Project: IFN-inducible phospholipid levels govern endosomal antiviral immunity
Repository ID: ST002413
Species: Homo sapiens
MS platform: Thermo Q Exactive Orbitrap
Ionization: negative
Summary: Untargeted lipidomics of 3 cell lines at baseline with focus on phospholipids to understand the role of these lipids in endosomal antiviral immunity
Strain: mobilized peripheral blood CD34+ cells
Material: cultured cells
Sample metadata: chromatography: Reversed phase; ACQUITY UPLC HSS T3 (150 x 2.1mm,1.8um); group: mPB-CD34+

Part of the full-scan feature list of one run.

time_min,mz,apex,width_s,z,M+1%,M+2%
4.35,328.986,4.3e3,9,-,-,-
4.37,295.139,1.1e4,36,-,-,-
4.37,362.166,6.8e3,3,-,-,-
4.38,387.028,4.0e3,53,-,-,-
4.39,293.180,6.7e3,4,-,-,-
4.40,150.067,2.1e4,7,-,-,-
4.40,242.185,4.6e3,5,-,-,-
4.40,341.181,4.9e3,6,-,-,-
4.42,506.992,7.5e3,3,-,-,-
4.42,534.987,7.0e3,3,-,-,-
4.42,442.995,5.6e3,2,-,-,-
4.42,203.094,5.4e3,15,-,-,-
4.42,233.868,4.8e3,6,-,-,-
4.42,392.978,4.6e3,2,-,-,-
4.43,194.989,3.9e3,24,-,-,-
4.43,182.950,3.8e3,53,-,-,-
4.44,374.246,7.6e3,3,-,-,-
4.45,339.121,3.8e3,5,-,-,-
4.46,461.154,4.3e3,40,-,-,-
4.47,296.224,1.4e4,55,-,-,-
4.47,232.966,5.2e3,16,-,-,-
4.47,225.008,4.8e3,4,-,-,-
4.49,200.137,3.8e3,5,-,-,-
4.50,255.247,5.1e3,7,-,-,-
4.50,398.984,3.9e3,30,-,-,-
4.50,191.094,3.8e3,5,-,-,-
4.51,150.067,2.2e4,6,-,-,-
4.51,283.139,1.6e4,35,-,-,-
4.51,242.185,4.8e3,7,-,-,-
4.51,315.895,4.4e3,27,-,-,-
4.51,248.141,4.1e3,7,-,-,-
4.52,512.962,7.3e3,2,-,-,-
4.52,468.972,6.4e3,4,-,-,-
4.52,1380.996,6.2e3,4,-,-,-
4.54,174.002,6.5e3,78,-,-,-
4.54,295.265,4.5e3,62,-,-,-
4.55,255.247,5.4e3,5,-,-,-
4.57,255.220,5.7e3,2,-,-,-
4.57,198.114,4.5e3,32,-,-,-
4.57,452.956,4.4e3,13,-,-,-
4.58,192.959,5.8e3,16,-,-,-
4.59,1365.978,6.1e3,16,-,-,-
4.59,397.110,5.2e3,20,-,-,-
4.59,387.028,4.5e3,20,-,-,-
4.59,193.098,4.3e3,29,-,-,-
4.59,339.328,3.8e3,28,-,-,-
4.59,207.139,8.7e3,41,-,-,-
4.60,165.092,6.2e3,7,-,-,-
4.61,481.297,6.5e3,4,-,-,-
4.61,1465.971,4.1e3,6,-,-,-
4.61,355.196,3.8e3,4,-,-,-
4.61,219.008,3.8e3,8,-,-,-
4.62,309.147,5.4e3,33,-,-,-
4.62,467.969,3.9e3,10,-,-,-
4.63,167.144,1.3e4,3,-,-,-
4.63,220.914,4.7e3,23,-,-,-
4.64,296.901,4.2e3,14,-,-,-
4.66,255.089,4.5e3,15,-,-,-
4.67,150.067,2.7e4,9,-,-,-
4.67,188.083,5.1e3,35,-,-,-
4.67,191.094,4.7e3,36,-,-,-
4.68,313.182,9.0e3,5,-,-,-
4.68,248.141,3.9e3,11,-,-,-
4.69,319.214,1.7e4,3,-,-,-
4.69,311.224,8.5e3,69,-,-,-
4.70,341.282,8.4e3,4,-,-,-
4.70,157.098,4.1e3,18,-,-,-
4.70,157.061,3.9e3,17,-,-,-
4.71,253.146,5.0e3,126,-,-,-
4.72,265.218,5.3e3,42,-,-,-
4.74,297.171,4.2e3,6,-,-,-
4.75,225.008,7.0e3,3,-,-,-
4.75,237.951,4.2e3,9,-,-,-
4.76,370.952,4.2e3,30,-,-,-
4.76,459.205,4.1e3,4,-,-,-
4.77,365.120,7.9e3,3,-,-,-
4.77,395.245,4.8e3,3,-,-,-
4.77,211.063,4.7e3,60,-,-,-
4.78,307.160,2.5e4,3,1,25,-
4.79,399.277,7.6e3,8,-,-,-
4.79,355.113,5.1e3,5,-,-,-
4.79,188.010,4.4e3,19,-,-,-
4.79,325.186,3.9e3,9,-,-,-
4.79,276.993,4.0e3,7,-,-,-
4.80,251.166,4.3e3,9,-,-,-
4.80,226.190,4.0e3,9,-,-,-
4.81,271.193,5.2e3,38,-,-,-
4.81,222.125,5.1e3,38,-,-,-
4.81,197.130,4.0e3,15,-,-,-
4.83,200.859,3.8e4,6,-,-,-
4.83,405.067,3.2e4,5,-,-,-
4.83,309.154,3.2e4,31,-,-,-
4.83,409.122,2.9e4,4,-,-,-
4.83,442.110,2.8e4,4,1,26,-
4.83,180.859,2.8e4,5,-,-,-
4.83,385.109,2.6e4,5,-,-,-
4.83,441.112,2.6e4,4,-,-,-
4.83,216.854,2.5e4,5,-,-,-
4.83,178.859,2.3e4,5,-,-,-
4.83,264.706,2.3e4,4,-,-,-
4.83,585.293,2.2e4,5,-,-,-
4.83,428.093,2.2e4,4,-,-,-
4.83,415.140,2.1e4,4,-,-,-
4.83,363.126,2.1e4,4,-,-,-
4.83,366.101,1.9e4,5,-,-,-
4.83,177.860,1.9e4,6,-,-,-
4.83,349.131,1.8e4,5,-,-,-
4.83,238.608,1.8e4,4,-,-,-
4.83,523.115,1.8e4,5,-,-,-
4.83,162.893,1.4e4,80,-,-,-
4.83,174.861,1.4e4,6,-,-,-
4.83,387.145,1.3e4,5,-,-,-
4.83,243.197,1.3e4,13,-,-,-
4.83,212.850,1.2e4,5,-,-,-
4.83,197.118,1.2e4,271,-,-,-
4.83,182.861,1.2e4,6,-,-,-
4.83,447.114,1.2e4,4,-,-,-
4.83,524.113,1.1e4,5,-,-,-
4.83,155.082,1.1e4,6,-,-,-
4.83,1380.995,1.1e4,7,-,-,-
4.83,179.860,1.1e4,6,-,-,-
4.83,377.163,1.1e4,5,-,-,-
4.83,258.902,1.1e4,5,-,-,-
4.83,251.203,1.0e4,6,-,-,-
4.83,313.240,1.0e4,12,-,-,-
4.83,473.220,9.9e3,22,-,-,-
4.83,176.859,9.9e3,5,-,-,-
4.83,201.859,9.3e3,5,-,-,-
4.83,429.192,9.3e3,5,-,-,-
4.83,359.086,9.3e3,114,-,-,-
4.83,371.164,9.0e3,5,-,-,-
4.83,170.833,8.9e3,5,-,-,-
4.83,150.889,8.7e3,5,-,-,-
4.83,180.856,8.6e3,5,-,-,-
4.83,315.895,7.9e3,8,-,-,-
4.83,505.142,7.8e3,5,-,-,-
4.83,284.196,7.5e3,8,-,-,-
4.83,202.983,7.4e3,8,-,-,-
4.83,257.940,6.8e3,5,-,-,-
4.83,255.161,6.7e3,7,-,-,-
4.83,209.850,6.5e3,7,-,-,-
4.83,214.153,6.4e3,8,-,-,-
4.83,208.849,5.9e3,4,-,-,-
4.83,172.830,5.8e3,5,-,-,-
4.83,204.904,5.2e3,16,-,-,-
4.86,150.067,2.2e4,9,-,-,-
4.86,429.155,2.2e4,5,-,-,-
4.86,164.083,2.1e4,17,-,-,-
4.86,325.105,2.0e4,5,-,-,-
4.86,168.989,1.9e4,51,-,-,-
4.86,183.139,1.4e4,248,-,-,-
4.86,464.128,1.1e4,5,-,-,-
4.86,206.851,1.0e4,6,-,-,-
4.86,237.917,9.3e3,12,-,-,-
4.86,315.255,8.8e3,6,-,-,-
4.86,182.856,8.6e3,6,-,-,-
4.86,168.836,8.4e3,7,-,-,-
4.86,467.112,8.3e3,5,-,-,-
4.86,228.169,7.1e3,8,-,-,-
4.86,155.874,6.6e3,9,-,-,-
4.86,242.874,6.5e3,8,-,-,-
4.86,192.114,6.3e3,8,-,-,-
4.86,229.110,6.2e3,4,-,-,-
4.86,295.265,6.2e3,15,-,-,-
4.86,351.219,6.0e3,24,-,-,-
4.86,309.281,5.6e3,13,-,-,-
4.86,192.911,5.6e3,9,-,-,-
4.86,192.103,5.5e3,10,-,-,-
4.86,165.019,5.3e3,42,-,-,-
4.86,210.849,5.0e3,8,-,-,-
4.86,169.062,5.0e3,25,-,-,-
4.86,212.006,4.8e3,11,-,-,-
4.86,219.008,4.5e3,34,-,-,-
4.86,250.157,4.4e3,9,-,-,-
4.86,211.145,4.3e3,9,-,-,-
4.86,178.087,4.0e3,11,-,-,-
4.86,315.183,4.0e3,30,-,-,-
4.88,307.079,7.7e3,29,-,-,-
4.88,236.105,4.9e3,33,-,-,-
4.88,194.094,4.0e3,23,-,-,-
4.89,242.185,4.0e3,8,-,-,-
4.90,310.158,6.5e3,19,-,-,-
4.90,235.135,6.4e3,29,-,-,-
4.92,289.088,6.7e3,32,-,-,-
4.92,255.248,5.2e3,17,-,-,-
4.92,192.959,4.8e3,196,-,-,-
4.92,251.115,4.1e3,7,-,-,-
4.92,157.098,3.9e3,8,-,-,-
4.92,198.114,3.8e3,8,-,-,-
4.94,150.067,1.8e4,4,-,-,-
4.94,296.901,4.3e3,8,-,-,-
4.94,209.093,4.1e3,14,-,-,-
4.96,373.012,4.0e3,10,-,-,-
4.96,437.269,4.0e3,10,-,-,-
4.97,150.067,1.8e4,2,-,-,-
4.97,297.172,7.9e3,14,-,-,-
4.97,398.235,6.4e3,3,-,-,-
4.97,217.110,4.3e3,4,-,-,-
4.98,282.959,8.8e3,28,-,-,-
4.98,242.185,5.2e3,17,-,-,-
